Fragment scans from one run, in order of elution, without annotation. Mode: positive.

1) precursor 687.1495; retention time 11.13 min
DOMINANT, over 50%: 687.140
MINOR, 4 to 15%: 389.254, 409.270, 438.291, 447.296, 467.312, 505.337, 563.377, 621.419, 679.461

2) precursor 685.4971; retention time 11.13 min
DOMINANT, over 50%: 389.255, 409.271, 438.290, 447.295, 467.311, 496.333, 505.336, 563.379, 679.463, 682.464

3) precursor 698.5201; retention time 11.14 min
DOMINANT, over 50%: 117.097, 409.271, 431.283, 438.292, 447.296, 491.319, 505.337, 621.421, 665.442, 679.460

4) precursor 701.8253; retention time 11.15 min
DOMINANT, over 50%: 701.815
MINOR, 4 to 15%: 431.285, 433.281, 438.293, 447.296, 460.304, 489.325, 505.339, 679.462
TRACE, up to 4%: 117.096

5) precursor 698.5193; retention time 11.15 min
DOMINANT, over 50%: 117.096, 402.263, 431.283, 433.280, 438.292, 447.296, 460.304, 467.312, 505.338, 696.965

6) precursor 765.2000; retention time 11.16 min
DOMINANT, over 50%: 765.190
MINOR, 4 to 15%: 117.097, 157.127, 175.137, 438.292, 497.326
TRACE, up to 4%: 447.297, 496.333, 679.463, 737.504

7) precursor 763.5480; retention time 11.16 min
DOMINANT, over 50%: 99.086, 117.097, 157.127, 175.138, 447.296, 468.305, 497.326, 526.343, 737.505, 760.515

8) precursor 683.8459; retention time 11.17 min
DOMINANT, over 50%: 389.255, 409.271, 438.292, 447.296, 467.312, 496.334, 505.337, 563.377, 621.421, 679.464

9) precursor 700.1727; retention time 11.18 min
DOMINANT, over 50%: 117.097, 389.255, 409.269, 433.279, 447.295, 489.325, 491.320, 621.420, 665.449, 679.459

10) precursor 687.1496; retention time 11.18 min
DOMINANT, over 50%: 687.139
MINOR, 4 to 15%: 389.254, 409.270, 438.290, 447.295, 467.312, 505.337, 563.378, 621.420, 679.461

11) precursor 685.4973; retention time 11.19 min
DOMINANT, over 50%: 380.250, 389.253, 409.271, 438.292, 447.295, 467.311, 505.337, 563.378, 621.420, 679.462

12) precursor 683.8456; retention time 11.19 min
DOMINANT, over 50%: 389.253, 409.270, 438.291, 447.295, 467.313, 496.333, 505.338, 563.378, 621.419, 679.461

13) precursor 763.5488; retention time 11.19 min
DOMINANT, over 50%: 115.081, 117.096, 157.128, 175.138, 233.178, 439.278, 468.301, 497.323, 563.377, 679.462

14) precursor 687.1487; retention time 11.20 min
DOMINANT, over 50%: 687.140
MINOR, 4 to 15%: 389.254, 409.270, 438.291, 447.295, 467.312, 505.337, 563.378, 621.420, 679.462

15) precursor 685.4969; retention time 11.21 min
DOMINANT, over 50%: 117.097, 389.254, 409.271, 438.292, 447.295, 467.312, 505.337, 563.378, 621.420, 679.463

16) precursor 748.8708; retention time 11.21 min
DOMINANT, over 50%: 117.096, 157.129, 175.137, 389.255, 438.291, 446.289, 447.296, 475.311, 679.460, 737.504

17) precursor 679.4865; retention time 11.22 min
DOMINANT, over 50%: 117.096, 175.138, 389.254, 409.269, 438.288, 447.294, 467.312, 505.337, 563.379, 621.419

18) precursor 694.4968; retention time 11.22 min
DOMINANT, over 50%: 117.097, 175.137, 389.254, 433.281, 447.297, 505.337, 549.364, 563.381, 621.424, 692.467

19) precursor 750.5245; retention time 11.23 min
DOMINANT, over 50%: 750.515
MINOR, 4 to 15%: 117.096, 446.290, 447.297, 475.309, 504.331
TRACE, up to 4%: 409.272, 505.335, 563.379, 737.505

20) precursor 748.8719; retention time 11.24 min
DOMINANT, over 50%: 117.097, 157.127, 175.137, 438.293, 447.295, 467.312, 505.336, 533.353, 563.380, 737.503

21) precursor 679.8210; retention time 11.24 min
DOMINANT, over 50%: 117.096, 175.137, 389.255, 409.271, 438.292, 447.294, 467.312, 505.337, 563.376, 621.421

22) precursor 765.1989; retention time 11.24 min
DOMINANT, over 50%: 765.190
MINOR, 4 to 15%: 117.097, 157.128, 175.138, 439.280, 467.309, 468.305, 497.322, 526.344, 679.457

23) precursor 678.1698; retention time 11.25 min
DOMINANT, over 50%: 117.096, 175.137, 409.269, 438.291, 447.297, 467.311, 496.334, 505.337, 674.703, 674.954

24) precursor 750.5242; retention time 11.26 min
DOMINANT, over 50%: 750.513
MINOR, 4 to 15%: 117.097, 438.290, 737.503
TRACE, up to 4%: 409.269, 417.267, 447.294, 467.311, 475.310, 505.336

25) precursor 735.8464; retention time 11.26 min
DOMINANT, over 50%: 735.837
MINOR, 4 to 15%: 117.097, 409.271, 424.276, 447.295, 482.317, 679.459, 686.803, 687.135, 687.475

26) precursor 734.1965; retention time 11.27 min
DOMINANT, over 50%: 117.096, 395.256, 438.291, 447.296, 453.294, 505.336, 621.419, 686.806, 687.142, 709.473

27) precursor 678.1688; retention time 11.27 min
DOMINANT, over 50%: 389.252, 409.270, 438.292, 447.297, 467.310, 505.338, 674.702, 674.951, 675.202
MAJOR, 15 to 50%: 380.249

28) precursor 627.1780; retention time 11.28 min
DOMINANT, over 50%: 627.170
MINOR, 4 to 15%: 467.811, 489.325
TRACE, up to 4%: 117.095, 226.957, 389.252, 409.266, 431.284, 453.288, 460.297

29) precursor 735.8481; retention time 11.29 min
DOMINANT, over 50%: 117.096, 395.252, 424.275, 447.294, 453.295, 467.311, 482.315, 511.338, 679.459, 687.137

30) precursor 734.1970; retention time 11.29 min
DOMINANT, over 50%: 117.097, 419.263, 424.275, 453.295, 467.312, 482.317, 505.335, 511.336, 686.798, 687.139

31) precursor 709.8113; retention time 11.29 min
DOMINANT, over 50%: 686.802, 687.137, 687.471
MAJOR, 15 to 50%: 687.806, 706.148, 706.485, 706.817
MINOR, 4 to 15%: 688.143, 707.149, 707.477

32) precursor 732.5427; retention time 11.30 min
DOMINANT, over 50%: 117.096, 175.138, 438.289, 447.295, 453.294, 467.311, 482.315, 511.337, 621.419, 679.461

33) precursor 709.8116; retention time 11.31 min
DOMINANT, over 50%: 686.804, 687.138, 687.473
MAJOR, 15 to 50%: 687.806, 706.149, 706.483, 706.817
MINOR, 4 to 15%: 688.142, 707.153, 707.971

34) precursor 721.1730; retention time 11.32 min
DOMINANT, over 50%: 721.163
MINOR, 4 to 15%: 380.248, 431.281, 438.290, 460.304, 467.310, 505.337, 679.456, 701.482, 701.812

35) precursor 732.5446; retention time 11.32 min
DOMINANT, over 50%: 117.095, 389.252, 409.269, 424.274, 438.290, 447.294, 453.293, 467.310, 482.317, 511.337

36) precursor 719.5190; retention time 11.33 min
DOMINANT, over 50%: 117.096, 175.137, 409.269, 431.281, 433.279, 447.295, 460.307, 505.335, 679.460, 716.485

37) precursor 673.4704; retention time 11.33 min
DOMINANT, over 50%: 108.092, 115.081, 117.096, 157.128, 175.137, 389.258, 447.296, 475.307, 505.331, 563.375

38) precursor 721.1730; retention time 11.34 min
DOMINANT, over 50%: 117.096, 175.138, 389.254, 431.285, 438.288, 447.296, 460.304, 467.311, 489.326, 505.336

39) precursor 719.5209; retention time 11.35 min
DOMINANT, over 50%: 117.096, 175.138, 402.261, 447.296, 460.302, 467.311, 505.339, 563.376, 665.447, 679.460

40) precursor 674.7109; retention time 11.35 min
DOMINANT, over 50%: 674.702
MAJOR, 15 to 50%: 447.297
MINOR, 4 to 15%: 99.085, 117.097, 175.137, 389.254, 409.270, 505.333, 563.375, 621.416

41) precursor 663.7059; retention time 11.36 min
DOMINANT, over 50%: 117.096, 133.092, 417.264, 425.270, 439.282, 454.287, 461.294, 511.337, 562.373, 660.191

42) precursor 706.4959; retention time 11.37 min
DOMINANT, over 50%: 706.487
MAJOR, 15 to 50%: 686.805, 687.140, 687.474
MINOR, 4 to 15%: 380.250, 409.271, 438.291, 447.294, 467.311, 496.332

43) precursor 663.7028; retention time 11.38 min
DOMINANT, over 50%: 115.081, 432.278, 454.291, 461.293, 468.299, 475.311, 511.333, 540.355, 548.349, 555.364

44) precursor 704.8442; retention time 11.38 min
DOMINANT, over 50%: 686.805, 687.140, 701.480, 701.816, 702.149
MAJOR, 15 to 50%: 117.097, 409.270, 438.291, 447.294, 467.314

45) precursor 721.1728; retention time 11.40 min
DOMINANT, over 50%: 721.162
MINOR, 4 to 15%: 117.096, 409.271, 431.283, 438.291, 460.304, 489.324, 621.418
TRACE, up to 4%: 447.294, 505.338

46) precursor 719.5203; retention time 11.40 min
DOMINANT, over 50%: 117.096, 175.138, 431.282, 433.281, 447.294, 460.301, 489.326, 505.336, 665.444, 679.462

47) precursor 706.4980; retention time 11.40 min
DOMINANT, over 50%: 380.250, 389.255, 409.272, 438.291, 447.296, 467.312, 505.335, 679.465, 686.805, 687.139

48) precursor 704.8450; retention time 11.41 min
DOMINANT, over 50%: 389.255, 409.270, 438.293, 447.296, 467.311, 505.337, 563.378, 621.422, 679.462, 701.815

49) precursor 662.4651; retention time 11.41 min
DOMINANT, over 50%: 99.086, 117.096, 133.090, 175.136, 177.117, 226.953, 417.266, 453.297, 460.301, 504.329

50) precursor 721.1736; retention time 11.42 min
DOMINANT, over 50%: 721.164
MINOR, 4 to 15%: 117.096, 431.282, 438.291, 447.297, 460.305, 489.324
TRACE, up to 4%: 389.255, 621.419, 679.462

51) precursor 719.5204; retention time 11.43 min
DOMINANT, over 50%: 117.096, 175.138, 431.283, 433.282, 438.290, 447.297, 467.312, 489.323, 563.377, 679.465

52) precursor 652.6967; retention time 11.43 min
DOMINANT, over 50%: 652.689
MINOR, 4 to 15%: 133.091, 403.251
TRACE, up to 4%: 117.096, 388.247, 453.295, 461.295, 468.304, 475.314, 533.349

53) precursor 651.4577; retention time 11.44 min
DOMINANT, over 50%: 117.096, 175.138, 424.279, 461.292, 468.306, 475.309, 526.350, 533.348, 648.432, 649.421

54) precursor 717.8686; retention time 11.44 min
DOMINANT, over 50%: 117.096, 402.261, 431.282, 433.281, 447.296, 460.305, 467.313, 489.326, 491.321, 679.464

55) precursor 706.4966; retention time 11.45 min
DOMINANT, over 50%: 380.249, 389.252, 409.270, 438.291, 447.295, 467.311, 496.332, 505.336, 563.378, 679.459

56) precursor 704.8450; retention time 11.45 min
DOMINANT, over 50%: 389.252, 409.269, 438.291, 447.294, 467.312, 496.331, 505.336, 563.376, 621.419, 679.461

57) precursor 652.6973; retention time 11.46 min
DOMINANT, over 50%: 99.087, 117.096, 133.091, 410.260, 453.296, 460.301, 467.312, 490.318, 496.334, 577.384

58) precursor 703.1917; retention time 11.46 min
DOMINANT, over 50%: 389.253, 409.269, 438.290, 447.294, 467.311, 496.330, 505.337, 563.379, 621.418, 679.461

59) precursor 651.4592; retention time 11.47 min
DOMINANT, over 50%: 117.095, 409.271, 417.266, 431.281, 447.289, 460.303, 525.856, 540.357, 648.440, 649.429

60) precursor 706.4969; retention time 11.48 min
DOMINANT, over 50%: 389.254, 409.270, 438.290, 447.295, 467.312, 496.333, 505.336, 563.378, 621.419, 679.460

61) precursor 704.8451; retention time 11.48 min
DOMINANT, over 50%: 389.254, 409.270, 438.290, 447.295, 467.311, 496.333, 505.336, 563.378, 621.418, 679.460

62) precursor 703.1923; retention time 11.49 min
DOMINANT, over 50%: 389.254, 409.270, 438.291, 447.296, 467.311, 496.333, 505.337, 563.377, 621.419, 679.461

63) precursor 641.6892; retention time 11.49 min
DOMINANT, over 50%: 641.680
MINOR, 4 to 15%: 133.090, 504.333
TRACE, up to 4%: 89.065, 117.095, 403.246, 424.275, 447.294, 489.319, 490.319

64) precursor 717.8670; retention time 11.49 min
DOMINANT, over 50%: 117.096, 431.282, 438.290, 447.296, 460.302, 489.323, 491.320, 505.335, 518.343, 665.446

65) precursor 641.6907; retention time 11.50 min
DOMINANT, over 50%: 641.682
TRACE, up to 4%: 117.096, 133.091, 359.228, 424.274, 431.286, 467.307, 490.317, 511.340, 562.370

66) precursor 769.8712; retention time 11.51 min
DOMINANT, over 50%: 769.861
MINOR, 4 to 15%: 446.288, 475.307
TRACE, up to 4%: 117.097, 388.248, 438.293, 447.294, 504.334, 621.423, 720.831

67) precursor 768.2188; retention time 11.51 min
DOMINANT, over 50%: 115.081, 117.097, 175.138, 446.290, 447.295, 504.328, 533.354, 621.422, 679.467, 721.168

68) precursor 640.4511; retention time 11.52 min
DOMINANT, over 50%: 133.090, 424.275, 438.289, 496.340, 504.330, 511.337, 533.356, 540.364, 541.345, 637.418

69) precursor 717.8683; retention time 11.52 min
DOMINANT, over 50%: 117.097, 175.137, 409.270, 431.283, 433.278, 447.297, 460.303, 467.314, 547.365, 679.460

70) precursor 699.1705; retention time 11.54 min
DOMINANT, over 50%: 117.096, 175.138, 389.255, 409.270, 447.297, 467.312, 505.336, 563.379, 621.419, 679.463

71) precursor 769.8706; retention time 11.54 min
DOMINANT, over 50%: 769.863
MINOR, 4 to 15%: 175.138, 475.310, 706.485
TRACE, up to 4%: 117.097, 417.268, 447.297, 533.354, 621.420, 706.153

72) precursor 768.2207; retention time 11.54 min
DOMINANT, over 50%: 117.097, 417.270, 438.292, 446.289, 447.296, 475.313, 496.332, 504.331, 695.456, 737.505

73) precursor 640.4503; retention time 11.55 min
DOMINANT, over 50%: 117.095, 431.283, 438.292, 447.291, 467.823, 496.329, 534.344, 541.350, 547.366, 555.370

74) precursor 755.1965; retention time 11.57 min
DOMINANT, over 50%: 755.187
MINOR, 4 to 15%: 117.096, 395.255, 424.276, 467.314, 482.315, 482.819, 706.154, 706.489, 706.822

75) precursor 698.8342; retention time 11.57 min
DOMINANT, over 50%: 117.097, 175.138, 389.255, 409.270, 438.292, 447.294, 505.338, 563.379, 621.420, 679.459

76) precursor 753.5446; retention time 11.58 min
DOMINANT, over 50%: 117.097, 424.276, 447.298, 453.298, 467.314, 563.379, 706.151, 706.491, 706.820, 737.510

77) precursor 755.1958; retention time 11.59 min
DOMINANT, over 50%: 755.185
MINOR, 4 to 15%: 117.096, 482.316, 511.335, 706.152, 706.487
TRACE, up to 4%: 175.138, 424.275, 453.294, 706.817

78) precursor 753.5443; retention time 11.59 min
DOMINANT, over 50%: 175.137, 395.256, 419.264, 447.293, 453.297, 482.316, 511.337, 706.153, 706.489, 737.500

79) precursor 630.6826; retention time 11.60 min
DOMINANT, over 50%: 630.673
MINOR, 4 to 15%: 226.955
TRACE, up to 4%: 99.086, 403.250, 424.275, 460.304, 489.318, 496.325, 525.350, 554.364

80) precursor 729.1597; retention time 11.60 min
DOMINANT, over 50%: 706.152, 706.487, 706.822
MAJOR, 15 to 50%: 707.157, 707.488, 725.495, 725.830, 726.167
MINOR, 4 to 15%: 726.497, 726.841

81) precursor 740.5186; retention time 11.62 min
DOMINANT, over 50%: 740.509
MINOR, 4 to 15%: 117.095, 438.288, 447.298, 460.299, 489.328, 547.371, 679.466, 723.484, 737.496

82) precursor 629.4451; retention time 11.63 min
DOMINANT, over 50%: 226.953, 380.252, 438.289, 467.310, 479.292, 489.327, 496.828, 497.327, 511.840, 525.354

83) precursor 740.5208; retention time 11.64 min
DOMINANT, over 50%: 117.096, 409.269, 431.281, 438.290, 460.301, 467.312, 489.322, 496.331, 563.373, 737.501

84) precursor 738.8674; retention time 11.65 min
DOMINANT, over 50%: 117.096, 157.125, 175.138, 431.280, 438.291, 447.293, 460.303, 489.326, 563.378, 679.460

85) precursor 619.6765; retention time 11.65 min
DOMINANT, over 50%: 158.967, 431.278, 505.327, 617.402, 617.905
MAJOR, 15 to 50%: 117.097, 137.112, 226.955, 409.271, 519.334

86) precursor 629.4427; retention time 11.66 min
DOMINANT, over 50%: 158.968, 226.954, 380.250, 438.292, 447.298, 460.312, 467.311, 496.329, 525.343, 526.358

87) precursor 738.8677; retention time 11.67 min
DOMINANT, over 50%: 117.096, 431.284, 438.291, 460.299, 489.324, 496.332, 505.334, 518.346, 723.486, 736.745

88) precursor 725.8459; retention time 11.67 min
DOMINANT, over 50%: 706.152, 706.486, 706.822
MAJOR, 15 to 50%: 409.268, 438.292, 447.295, 467.310, 496.335, 679.458, 707.154

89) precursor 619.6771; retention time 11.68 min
DOMINANT, over 50%: 373.238, 467.312, 617.403
MAJOR, 15 to 50%: 115.081, 233.179, 380.250, 432.275, 461.290, 497.823, 525.353

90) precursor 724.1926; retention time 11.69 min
DOMINANT, over 50%: 409.271, 438.291, 447.295, 467.312, 679.461, 706.151, 706.484, 720.829, 721.164, 721.494

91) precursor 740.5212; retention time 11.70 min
DOMINANT, over 50%: 740.511
MINOR, 4 to 15%: 409.272, 460.302, 467.316, 737.505
TRACE, up to 4%: 117.097, 431.283, 438.292, 496.331, 525.355

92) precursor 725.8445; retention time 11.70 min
DOMINANT, over 50%: 725.835
MINOR, 4 to 15%: 389.255, 409.270, 438.290, 447.295, 467.312, 496.331, 679.462, 706.153, 706.486

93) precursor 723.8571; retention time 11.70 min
DOMINANT, over 50%: 380.249, 438.289, 447.297, 467.311, 496.333, 505.335, 563.377, 679.463, 720.830, 721.162

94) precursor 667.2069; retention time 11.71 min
DOMINANT, over 50%: 667.198
MINOR, 4 to 15%: 226.955, 468.303
TRACE, up to 4%: 388.248, 403.250, 417.267, 504.337, 562.372, 570.380, 635.423

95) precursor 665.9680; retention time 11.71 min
DOMINANT, over 50%: 226.955, 410.256, 439.284, 490.316, 504.329, 533.349, 584.385, 663.438, 663.692, 665.960

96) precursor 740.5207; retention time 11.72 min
DOMINANT, over 50%: 740.510
MINOR, 4 to 15%: 409.272, 431.283, 460.306
TRACE, up to 4%: 447.295, 467.310, 489.328, 496.334, 679.463, 737.497

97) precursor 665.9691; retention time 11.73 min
DOMINANT, over 50%: 99.087, 117.096, 226.957, 233.179, 388.250, 439.284, 460.304, 577.383, 662.938, 663.442

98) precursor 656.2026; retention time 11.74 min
DOMINANT, over 50%: 133.090, 395.253, 468.307, 475.303, 482.319, 497.326, 504.328, 533.356, 652.693, 652.936

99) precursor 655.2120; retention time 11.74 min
DOMINANT, over 50%: 133.090, 388.248, 446.290, 475.309, 533.348, 651.438, 652.441, 652.690, 652.937
MAJOR, 15 to 50%: 468.304

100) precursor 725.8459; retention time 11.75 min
DOMINANT, over 50%: 380.248, 389.255, 409.269, 438.290, 447.293, 467.311, 496.331, 505.336, 525.354, 679.461

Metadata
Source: Mus musculus
MS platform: impact
Study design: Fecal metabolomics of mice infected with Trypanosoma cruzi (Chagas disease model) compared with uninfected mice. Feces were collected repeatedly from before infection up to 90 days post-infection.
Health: healthy
Treatment: uninfected control
Method: LC-MS C18 positive ESI, maXis Impact
Infection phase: post
Material: feces
Latitude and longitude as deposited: 32.84 N, 117.26 W
Time: day 49 post-infection
Extract: 50% methanol
Keywords: Chagas, fecal, Trypanosoma cruzi
